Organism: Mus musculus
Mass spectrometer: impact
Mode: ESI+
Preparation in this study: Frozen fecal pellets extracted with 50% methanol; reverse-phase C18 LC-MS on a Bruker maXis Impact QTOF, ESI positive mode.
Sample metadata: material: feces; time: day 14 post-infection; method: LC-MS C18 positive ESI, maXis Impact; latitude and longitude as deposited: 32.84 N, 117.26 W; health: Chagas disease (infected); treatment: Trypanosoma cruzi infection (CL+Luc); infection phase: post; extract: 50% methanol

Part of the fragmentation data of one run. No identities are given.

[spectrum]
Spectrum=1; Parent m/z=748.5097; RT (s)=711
m/z          相対強度
175.1357     3
725.4973     93
725.8310     100
726.1665     73
726.5015     39
726.8345     14
727.1725     8
744.4917     2
744.8379     7
745.1782     8
745.5080     5
745.8416     3
746.1769     2
746.5157     3

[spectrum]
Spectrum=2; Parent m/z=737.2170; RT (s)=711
m/z          相対強度
99.0859      44
117.0959     87
175.1382     78
186.1289     71
233.1772     50
371.2432     42
375.2353     47
380.2473     68
389.2535     42
402.2593     57
409.2681     56
431.2824     71
433.2767     72
438.2922     100
438.7955     39
447.2928     81
460.3050     58
460.8015     46
467.3116     100
467.8114     52
489.3231     58
489.8195     44
491.3201     55
496.3307     71
505.3332     46
518.3384     52
525.3476     74
525.8564     40
547.3616     52
563.3763     64
607.4037     58
621.4174     61
665.4409     51
679.4614     70
723.4775     67
735.4511     42

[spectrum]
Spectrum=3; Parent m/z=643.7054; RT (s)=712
m/z          相対強度
115.0807     47
117.0943     63
133.0889     51
373.2351     53
388.2513     61
424.2730     77
439.2774     52
447.2881     58
453.2946     79
453.7952     49
467.8127     80
468.3009     49
475.3114     65
482.3114     57
489.8235     50
496.3298     87
497.3174     73
504.3251     53
505.3303     48
511.8278     46
518.3434     80
525.3549     47
526.3427     57
540.3501     67
547.3580     50
548.3625     66
554.3689     64
555.3636     79
569.3772     53
576.3835     54
579.3749     47
584.3844     57
621.4222     57
640.4070     100
641.4169     100
641.9181     57

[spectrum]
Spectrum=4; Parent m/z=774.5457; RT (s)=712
m/z          相対強度
117.0967     24
157.1256     22
175.1373     36
186.1266     21
361.2228     19
380.2503     24
395.2538     20
409.2704     36
409.7723     19
419.2628     19
424.2751     32
424.7722     25
438.2907     32
447.2946     21
453.2920     40
467.3097     34
477.3048     27
482.3134     32
496.3268     43
505.3366     29
511.3276     22
511.8337     18
525.3488     25
540.3532     37
554.3643     18
563.3729     29
569.3779     25
621.4247     19
679.4626     26
725.4953     82
725.8293     100
726.1645     69
726.5031     41
726.8350     20
737.5068     26
767.5101     26

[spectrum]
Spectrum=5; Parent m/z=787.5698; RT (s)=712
m/z          相対強度
87.0495      64
99.0865      50
117.0941     99
175.1365     79
186.1279     72
244.1700     47
313.2003     52
380.2482     61
388.2414     63
405.2477     84
409.2712     84
417.2664     46
431.2757     49
438.2906     100
446.2804     63
447.2912     66
463.2874     51
496.3288     46
504.3273     65
505.3384     74
525.3490     49
533.3462     73
554.3778     45
562.3624     71
563.3715     57
583.3951     52
621.4199     56
637.4172     49
679.4543     55
695.4554     60
725.4999     87
725.8412     53
737.4977     52
740.1710     57
740.5083     75
753.5008     49

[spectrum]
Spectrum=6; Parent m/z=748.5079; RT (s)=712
m/z          相対強度
725.4975     93
725.8328     100
726.1649     67
726.4991     35
726.8358     15
727.1697     5
744.4978     2
744.8353     8
745.1805     9
745.5074     7
745.8527     4
746.1636     2

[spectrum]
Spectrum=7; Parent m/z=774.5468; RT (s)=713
m/z          相対強度
99.0858      26
117.0959     37
157.1075     26
157.1271     25
175.1364     23
380.2474     40
409.2706     39
419.2617     24
424.2756     53
438.2898     40
438.7901     26
447.2957     31
453.2957     32
467.3119     37
467.8114     27
477.3036     25
482.3160     40
482.8160     26
496.3320     25
505.3355     23
511.3349     39
525.3542     25
540.3541     25
540.8560     26
554.3737     23
563.3762     31
569.3831     22
621.4166     22
651.4241     24
679.4615     25
709.4686     30
725.4978     100
725.8305     93
726.1666     74
726.4988     33
737.4974     30

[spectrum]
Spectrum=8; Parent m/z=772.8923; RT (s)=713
m/z          相対強度
117.0958     48
175.1349     47
215.1461     25
226.9538     22
233.1775     35
313.2005     24
380.2500     32
389.2537     37
395.2495     34
409.2721     37
424.2768     34
438.2905     39
447.2952     35
453.2938     37
467.3070     38
477.3009     24
482.3143     34
482.8139     28
496.8362     28
505.3348     35
511.3365     51
525.3501     30
540.3558     30
554.3760     25
569.3768     34
593.3912     25
598.3996     24
621.4199     22
679.4619     26
709.4670     29
725.4979     100
725.8348     79
726.1665     40
726.5059     39
737.5019     32
767.5131     33

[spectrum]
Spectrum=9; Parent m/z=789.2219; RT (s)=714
m/z          相対強度
87.0493      35
99.0858      50
117.0954     70
133.0895     46
157.1251     32
165.1044     30
175.1363     58
186.1289     33
226.9545     36
347.2104     37
409.2668     34
417.2662     64
438.2893     69
447.2926     54
467.3084     57
475.3076     43
475.8091     45
482.3164     34
496.3316     67
504.3253     61
504.8266     38
505.3365     60
525.3511     34
533.3442     53
547.3621     32
554.3698     39
562.3653     40
620.4109     35
621.4197     32
679.4567     50
725.5013     43
725.8281     51
726.1697     100
740.5045     42
753.4930     40
774.5372     37

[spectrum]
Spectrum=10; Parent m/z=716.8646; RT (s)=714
m/z          相対強度
108.0904     23
115.0801     27
117.0956     55
157.1245     31
175.1366     49
233.1775     22
313.1987     19
331.2094     18
351.2259     38
371.2429     21
380.2494     35
389.2495     49
409.2714     48
409.7720     26
438.2888     71
438.7888     22
447.2951     61
467.3105     56
467.8155     18
487.3268     16
496.3316     44
496.8324     23
505.3348     49
525.3477     34
525.8524     30
554.3759     23
563.3766     30
583.3909     17
621.4166     39
679.4553     36
703.7209     17
713.7366     23
714.4759     100
714.7238     91
714.9776     83
715.2308     44

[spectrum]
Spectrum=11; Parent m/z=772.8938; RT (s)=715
m/z          相対強度
117.0962     66
157.1264     36
175.1371     67
186.1278     31
233.1770     45
366.2310     32
380.2494     37
389.2513     30
395.2506     29
409.2661     50
419.2665     45
424.2747     54
438.2889     64
447.2945     43
453.2951     58
467.3110     52
467.8088     28
477.3035     34
482.3159     74
496.3268     37
505.3336     34
511.3344     51
525.3497     32
540.3564     48
563.3785     36
569.3719     35
569.8846     28
593.3804     33
621.4171     36
679.4596     36
709.4683     37
725.4978     100
725.8317     87
726.1644     60
726.4966     30
767.5071     45

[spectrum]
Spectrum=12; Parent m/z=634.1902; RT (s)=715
m/z          相対強度
90.9821      30
158.9670     43
175.1349     32
226.9530     100
395.2571     36
402.2608     32
403.2455     34
409.2636     32
417.2649     43
431.2848     36
432.2729     29
453.2934     28
460.8079     29
461.2918     37
467.3122     41
475.3107     36
482.3135     55
490.3213     34
496.8283     43
504.3289     39
511.3355     43
518.3423     54
519.3383     31
526.3431     47
533.3502     33
540.3563     36
548.3581     33
562.3639     33
569.3850     31
593.3879     33
598.3975     30
598.8875     29
609.3851     31
630.6660     28
631.4060     62
632.4099     40

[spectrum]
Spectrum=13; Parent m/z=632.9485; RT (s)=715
m/z          相対強度
158.9686     56
179.1211     25
226.9555     100
391.2319     35
395.2490     26
417.2635     38
438.2867     40
439.2807     25
446.2889     29
446.7777     29
453.2897     26
460.2982     34
475.3073     32
482.3138     52
489.3197     41
490.3089     27
491.3227     31
496.3326     49
496.8383     41
519.3318     36
525.3466     31
534.3517     29
548.3531     29
554.8759     29
555.3562     30
562.3755     28
563.3743     33
609.3853     25
631.4031     47

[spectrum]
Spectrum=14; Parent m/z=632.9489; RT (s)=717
m/z          相対強度
90.9830      33
117.0967     44
158.9666     100
226.9541     73
395.2552     42
409.2673     61
410.2675     39
424.2764     52
431.2773     64
433.2739     31
435.2605     34
438.2935     47
447.2831     45
460.2973     30
461.2949     45
467.3080     50
475.3033     34
482.3149     34
489.3268     35
505.3352     32
518.3445     34
519.3358     38
525.3494     48
554.8694     31
598.3934     36
610.3680     32
630.4141     36
631.4058     70

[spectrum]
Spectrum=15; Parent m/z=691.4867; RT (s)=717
m/z          相対強度
115.0807     40
117.0952     96
133.0911     50
151.0896     39
166.0930     40
175.1374     44
177.1163     51
371.2402     37
388.2491     42
446.2941     43
447.2884     45
461.2917     55
467.3107     49
468.3043     44
475.3073     47
490.3069     43
497.3238     42
541.3439     36
562.3681     37
562.8662     61
563.3755     35
583.3925     36
584.3757     39
599.3958     52
609.3857     38
613.4057     36
664.4384     43
670.9584     56
681.4442     37
688.9521     43
689.2059     57
689.4512     100
691.4772     42

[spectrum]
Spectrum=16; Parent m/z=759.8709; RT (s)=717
m/z          相対強度
99.0859      56
117.0947     67
157.1264     51
175.1368     80
186.1293     55
313.2004     42
375.2359     42
389.2511     65
402.2598     73
409.2694     79
431.2804     88
431.7829     43
438.2906     64
438.7860     43
447.2932     83
460.2992     85
460.8086     69
467.3059     68
467.8145     44
489.3250     93
489.8195     54
496.3311     96
496.8324     47
505.3334     67
518.3403     53
525.3546     100
525.8619     47
547.3629     70
547.8625     47
549.3558     41
563.3715     49
607.4044     45
723.4858     50
737.4963     78
740.1655     72
740.5037     60

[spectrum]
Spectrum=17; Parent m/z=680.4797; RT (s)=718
m/z          相対強度
115.0792     13
117.0959     17
157.1219     15
175.1385     16
352.2161     12
389.2507     17
403.2511     13
410.2589     14
438.2863     12
439.2807     24
446.2914     13
467.3094     21
468.2989     13
489.3205     14
490.3123     14
497.3244     18
504.3241     14
526.3359     18
562.3727     17
584.8754     12
591.3892     13
620.4091     12
623.3970     14
635.4219     13
667.1899     19
667.4293     20
676.9589     16
677.2090     22
677.4194     55
677.4592     53
677.7126     21
677.9493     53
678.2016     100
678.4524     59
678.7044     38
678.9491     17

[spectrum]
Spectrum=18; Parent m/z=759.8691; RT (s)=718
m/z          相対強度
117.0954     97
157.1270     52
175.1377     64
186.1270     40
233.1775     49
351.2283     51
375.2357     38
380.2454     42
389.2506     63
402.2607     58
409.2690     85
431.2788     93
433.2766     61
438.2893     94
447.2942     84
460.3027     67
460.8047     40
467.3092     100
489.3212     66
489.8277     44
496.3286     75
496.8346     48
505.3322     57
518.3451     70
525.3540     74
547.3631     52
554.3687     44
554.8721     46
563.3738     47
576.3845     50
621.4161     60
634.4252     37
665.4429     42
679.4576     65
723.4812     57
737.4970     69

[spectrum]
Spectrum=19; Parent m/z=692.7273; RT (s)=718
m/z          相対強度
157.1253     100
175.1364     57
177.1158     58
331.1934     50
380.2441     52
388.2435     59
396.2435     69
403.2523     62
417.2599     58
424.2734     71
438.2946     62
439.2796     66
453.2894     57
467.3059     60
467.8103     58
475.3029     69
482.3082     73
489.3254     53
497.3196     72
504.3254     50
511.3292     59
533.3501     51
540.3599     68
548.3605     50
563.3730     67
570.3690     77
584.3931     67
591.3891     50
621.4090     65
635.4206     59
679.4551     80
681.4418     87

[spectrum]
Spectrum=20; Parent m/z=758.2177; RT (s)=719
m/z          相対強度
99.0855      45
117.0964     81
157.1260     48
175.1373     49
179.1194     62
186.1289     48
233.1777     67
375.2379     72
380.2467     61
402.2595     70
409.2718     100
431.2775     98
433.2766     60
438.2859     77
438.7887     47
447.2962     84
460.2997     55
460.8045     44
467.3105     89
489.3249     85
489.8213     68
491.3194     48
496.3305     77
505.3360     68
518.3472     68
525.3508     53
525.8501     48
549.3643     53
563.3777     57
583.3912     46
607.4040     63
621.4174     64
665.4471     54
679.4570     86
723.4839     54
737.5035     86

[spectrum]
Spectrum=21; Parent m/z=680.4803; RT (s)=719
m/z          相対強度
151.0912     37
158.9691     34
177.1153     32
226.9557     37
255.1619     30
333.1898     29
391.2322     27
403.2513     29
405.2433     41
410.2564     40
424.2727     28
453.2915     47
454.7922     28
468.3036     33
475.3104     50
504.3269     36
512.3339     37
526.3433     45
533.3553     55
540.3644     31
548.3578     39
555.3591     41
562.3759     31
591.3807     28
664.4518     28
676.9554     41
677.2120     67
677.4071     100
677.4410     82
677.6977     42
677.9525     76
678.2018     85
678.4113     58
678.4548     72
678.7059     57

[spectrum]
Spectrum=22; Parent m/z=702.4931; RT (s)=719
m/z          相対強度
87.0501      53
117.0956     60
157.1268     44
175.1372     50
226.9561     100
233.1792     52
349.1812     32
361.2196     36
419.2574     37
431.2813     37
438.2865     45
447.2816     32
460.2944     37
461.2844     33
467.3127     73
468.2987     36
475.3095     37
496.3307     37
525.3492     51
526.8407     37
533.3582     50
549.3623     31
554.3719     35
583.3888     43
593.3867     39
607.3926     43
681.9564     89
682.2074     81
682.4534     43
698.9590     42
699.4593     36
699.9640     35

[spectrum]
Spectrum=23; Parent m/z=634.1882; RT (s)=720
m/z          相対強度
87.0486      35
151.0885     43
158.9680     49
226.9529     80
380.2525     38
389.2522     40
409.2676     39
431.2744     49
438.2907     58
447.2913     51
453.2946     37
460.3036     36
461.2926     60
467.3106     100
467.8086     48
489.3162     58
490.3154     42
496.3289     72
518.3416     35
519.3355     52
525.3521     63
547.3672     41
548.3571     66
554.3727     49
555.3663     42
577.3720     70
583.3841     35
606.3954     58
621.4189     39
631.4117     49

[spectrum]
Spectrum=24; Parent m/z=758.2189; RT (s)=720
m/z          相対強度
99.0862      41
115.0802     52
117.0954     99
157.1268     66
175.1358     96
233.1766     60
335.2142     42
373.2389     41
375.2392     37
380.2487     49
389.2499     36
402.2620     52
409.2635     51
409.7682     43
431.2780     71
433.2752     46
438.2899     88
447.2931     66
460.3007     66
467.3070     77
489.3251     100
491.3168     40
496.3298     49
505.3331     78
518.3448     61
525.3555     54
547.3615     58
549.3619     52
583.3945     37
607.4019     46
621.4160     71
665.4438     41
679.4560     43
723.4824     70
737.4995     66
738.4999     43

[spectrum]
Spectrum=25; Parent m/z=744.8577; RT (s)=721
m/z          相対強度
99.0863      22
117.0951     43
157.1055     18
157.1269     17
175.1362     28
186.1280     33
313.2016     17
342.2200     17
380.2475     43
380.7471     17
389.2504     40
409.2684     60
409.7704     32
438.2907     54
438.7940     20
447.2944     45
467.3092     60
467.8058     26
496.3328     40
496.8351     30
505.3343     42
525.3536     42
525.8522     23
554.3685     39
563.3752     47
583.3926     19
621.4231     48
679.4619     53
680.4643     21
725.4979     100
725.8318     87
726.1667     47
726.5007     28
737.4987     58
738.5023     18
741.5101     17

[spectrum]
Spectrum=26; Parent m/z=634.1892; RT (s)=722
m/z          相対強度
133.0899     47
158.9670     68
226.9524     100
351.2261     46
373.2328     41
389.2479     44
402.2614     44
403.2494     93
409.2640     48
431.2813     54
432.2655     48
438.2884     91
447.2922     58
460.3055     43
467.3091     82
467.8095     60
468.2980     48
482.3177     44
490.3122     70
496.3270     66
519.3360     73
519.8256     42
525.3536     89
526.3474     54
547.3652     43
548.3529     59
548.8572     52
554.3673     60
554.8774     47
577.8686     48
583.3892     58
606.3923     52
609.3848     52
621.4172     82
631.3998     63

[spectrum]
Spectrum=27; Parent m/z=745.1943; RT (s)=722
m/z          相対強度
117.0956     62
157.1084     26
157.1256     28
175.1363     61
186.1278     49
233.1780     33
313.1975     26
351.2249     26
371.2418     40
380.2446     68
380.7513     30
389.2517     55
409.2667     94
409.7681     35
438.2900     100
438.7930     60
447.2942     92
467.3065     81
467.8134     66
496.3329     85
496.8332     45
505.3345     73
525.3497     62
525.8506     37
545.3676     26
554.3724     54
554.8783     33
563.3768     48
583.3969     33
621.4147     66
679.4605     75
725.4933     93
725.8325     96
726.1650     71
737.4985     88
738.5015     32

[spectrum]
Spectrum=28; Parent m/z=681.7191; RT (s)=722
m/z          相対強度
115.0797     45
117.0964     74
133.0890     55
157.1249     47
175.1364     64
359.2233     46
395.2532     48
405.2504     46
410.2580     43
417.2630     70
424.2722     48
446.2863     55
453.2934     66
468.3035     76
482.3060     46
491.3236     46
497.3214     86
511.3329     43
519.3304     60
526.3442     51
533.3464     48
540.3536     60
541.3513     52
555.3571     69
569.3713     46
576.3891     44
591.3879     77
599.3852     46
606.3894     44
649.4366     44
667.4291     57
678.4466     100
679.4600     81

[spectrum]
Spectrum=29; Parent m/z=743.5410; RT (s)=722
m/z          相対強度
117.0955     60
157.1254     34
175.1370     38
186.1285     35
331.2143     27
351.2281     29
371.2411     29
380.2474     49
389.2525     53
409.2682     100
409.7713     31
438.2890     90
447.2921     83
448.2979     26
467.3094     80
467.8136     42
496.3277     88
496.8318     46
505.3361     77
525.3509     72
525.8520     34
554.3701     43
554.8746     26
563.3777     65
583.3878     28
621.4155     68
679.4597     64
725.4938     50
725.8310     47
737.5005     71
738.5029     29
740.1719     45
740.2399     35
740.5020     94
740.8409     44
741.1755     28

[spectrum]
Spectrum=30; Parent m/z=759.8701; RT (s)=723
m/z          相対強度
99.0851      44
117.0955     79
175.1353     56
186.1282     40
233.1779     41
373.2404     61
380.2473     55
389.2521     44
402.2600     87
409.2709     99
431.2821     71
431.7826     51
433.2762     63
438.2902     70
438.7913     50
447.2919     76
460.3022     86
460.8019     46
467.3067     77
489.3222     100
489.8232     56
491.3178     43
496.3288     76
496.8303     50
505.3383     59
518.3439     80
525.3550     61
547.3654     58
549.3585     47
563.3752     63
576.3846     46
607.4010     46
621.4186     40
679.4585     70
723.4844     57
737.5016     85

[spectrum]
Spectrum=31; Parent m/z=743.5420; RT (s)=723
m/z          相対強度
117.0944     59
157.1081     28
175.1357     51
186.1289     37
233.1776     43
351.2267     29
380.2477     57
380.7502     29
389.2518     67
409.2670     71
409.7707     34
438.2909     77
438.7895     57
447.2912     78
467.3076     100
467.8113     54
496.3317     73
496.8316     36
505.3333     65
525.3513     63
525.8546     33
554.3730     55
563.3776     58
583.3908     30
621.4149     56
622.4174     30
679.4588     73
725.4910     36
725.8326     39
737.5011     70
738.5052     26
739.9948     26
740.1705     33
740.2449     38
740.4983     58
740.8438     31

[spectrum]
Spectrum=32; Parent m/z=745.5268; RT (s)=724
m/z          相対強度
99.0857      30
117.0952     46
157.1266     25
175.1354     33
215.1488     22
313.2002     28
342.2224     23
351.2279     33
380.2499     53
380.7495     37
389.2514     55
409.2675     72
409.7706     48
438.2880     100
438.7895     44
447.2934     70
467.3110     93
467.8095     47
496.3297     70
496.8310     51
505.3348     61
525.3526     67
525.8542     44
554.3699     49
554.8755     33
563.3748     51
583.3921     36
612.4178     26
621.4161     52
679.4578     56
680.4630     22
725.4954     30
725.8319     41
726.1685     26
737.4976     64
738.4993     33

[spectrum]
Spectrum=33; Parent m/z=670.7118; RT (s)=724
m/z          相対強度
87.0488      41
89.0650      35
99.0856      56
117.0951     35
175.1353     42
374.2303     43
388.2480     67
395.2527     34
405.2461     43
417.2642     51
419.2616     37
424.2723     54
431.2747     49
438.2860     38
446.2878     68
463.2960     39
468.3033     35
475.3038     43
482.3136     34
497.3246     58
504.3265     60
511.3349     51
519.3353     52
533.3495     73
540.3611     61
562.3734     61
591.3878     39
609.3873     39
613.4051     39
613.9094     44
620.4122     38
634.1729     41
656.4367     38
667.1984     65
667.4498     100
667.6998     37

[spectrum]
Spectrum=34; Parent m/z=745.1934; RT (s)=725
m/z          相対強度
117.0960     56
157.1256     37
175.1364     35
186.1280     39
233.1774     24
313.2021     28
351.2271     30
380.2483     56
380.7516     23
389.2529     59
409.2685     70
409.7714     35
438.2895     93
438.7912     44
447.2955     71
448.2957     21
467.3096     100
467.8120     56
496.3305     81
496.8310     40
505.3348     62
525.3520     70
525.8541     42
554.3724     45
554.8725     33
563.3773     53
583.3930     35
583.8942     23
612.4139     25
621.4192     62
622.4216     22
679.4601     66
680.4666     35
725.4967     21
737.5012     69
738.5053     32

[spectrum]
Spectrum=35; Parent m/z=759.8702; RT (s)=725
m/z          相対強度
99.0852      42
117.0960     77
157.1268     58
175.1369     59
186.1272     45
373.2411     45
375.2379     47
380.2483     65
389.2520     49
402.2608     67
409.2676     83
431.2830     100
431.7859     61
433.2780     51
438.2883     86
438.7913     45
447.2975     68
460.3039     89
467.3090     86
489.3242     82
489.8241     44
491.3164     51
496.3347     50
496.8286     47
505.3346     53
518.3429     73
525.3547     49
547.3634     56
563.3781     54
576.3882     45
607.4035     49
621.4182     45
665.4468     63
679.4596     52
723.4906     69
737.5021     68

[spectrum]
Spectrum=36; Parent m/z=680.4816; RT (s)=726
m/z          相対強度
87.0504      42
115.0798     54
117.0948     92
133.0889     49
175.1382     49
233.1773     59
409.2683     61
411.2675     42
417.2678     55
424.2719     66
425.2734     42
446.2889     51
454.2842     59
467.3101     44
476.3015     41
482.3189     50
496.3285     52
504.8326     49
511.3340     60
512.3305     53
519.3350     61
525.3477     69
555.3661     67
562.3691     49
593.3802     43
599.3875     42
613.4005     41
628.4025     54
676.9554     49
677.2129     68
677.4111     100
677.9499     67
678.4172     59
678.4551     54

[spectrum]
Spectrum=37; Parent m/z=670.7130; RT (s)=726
m/z          相対強度
99.0854      59
133.0922     53
175.1372     80
226.9561     53
233.1785     54
359.2235     49
374.2328     49
377.2130     54
388.2462     61
395.2545     74
410.2618     54
417.2670     85
438.2838     81
439.2792     54
446.2851     74
475.3089     88
490.3106     55
497.3209     100
504.3307     65
511.3314     88
540.3590     57
562.3685     58
562.8717     50
569.8820     63
577.3796     56
584.3818     52
606.8964     51
613.4081     57
649.4328     50
667.1901     49
667.4472     68

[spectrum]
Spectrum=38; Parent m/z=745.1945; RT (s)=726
m/z          相対強度
99.0856      22
117.0965     45
157.1086     30
157.1258     23
175.1371     42
186.1289     33
233.1782     26
313.2010     29
331.2126     22
351.2273     34
371.2422     25
380.2491     56
380.7506     25
389.2540     62
409.2706     85
409.7716     38
438.2911     100
438.7940     50
447.2952     76
467.3131     93
467.8128     56
496.3326     89
496.8356     49
505.3372     64
525.3535     67
525.8555     33
554.3750     56
554.8765     37
563.3790     51
583.3965     35
612.4167     26
621.4216     66
622.4222     25
679.4608     67
737.5034     74
738.5038     32

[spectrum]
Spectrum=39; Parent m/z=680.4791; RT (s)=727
m/z          相対強度
117.0957     52
133.0898     48
157.1275     54
175.1364     47
177.1183     41
233.1794     36
409.2704     45
431.2817     46
446.2823     52
447.2868     50
453.2961     40
489.3223     66
496.3303     47
525.3511     56
525.8560     36
540.8624     50
547.3650     47
548.3568     48
554.3727     37
554.8806     40
563.3718     66
570.3765     48
577.3742     38
599.3904     46
621.4158     42
651.4340     49
659.9430     49
677.4127     100
677.4710     40
677.7176     38
678.4202     44
678.4581     68

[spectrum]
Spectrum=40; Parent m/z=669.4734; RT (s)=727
m/z          相対強度
117.0963     55
157.1271     41
158.9697     29
175.1395     31
226.9547     52
233.1771     26
395.2560     27
409.2686     27
417.2665     39
417.7703     28
432.2772     32
439.2882     36
446.2857     34
453.2975     43
461.2937     32
463.2957     27
468.3026     38
475.3051     46
482.8131     41
497.3279     31
504.3245     30
505.3337     29
511.3393     30
526.3448     38
533.8504     28
562.3725     30
591.3936     36
593.3878     33
598.3972     31
665.9581     92
666.2120     91
666.4601     100
666.7108     54
666.9562     43
667.1990     37
667.4409     43
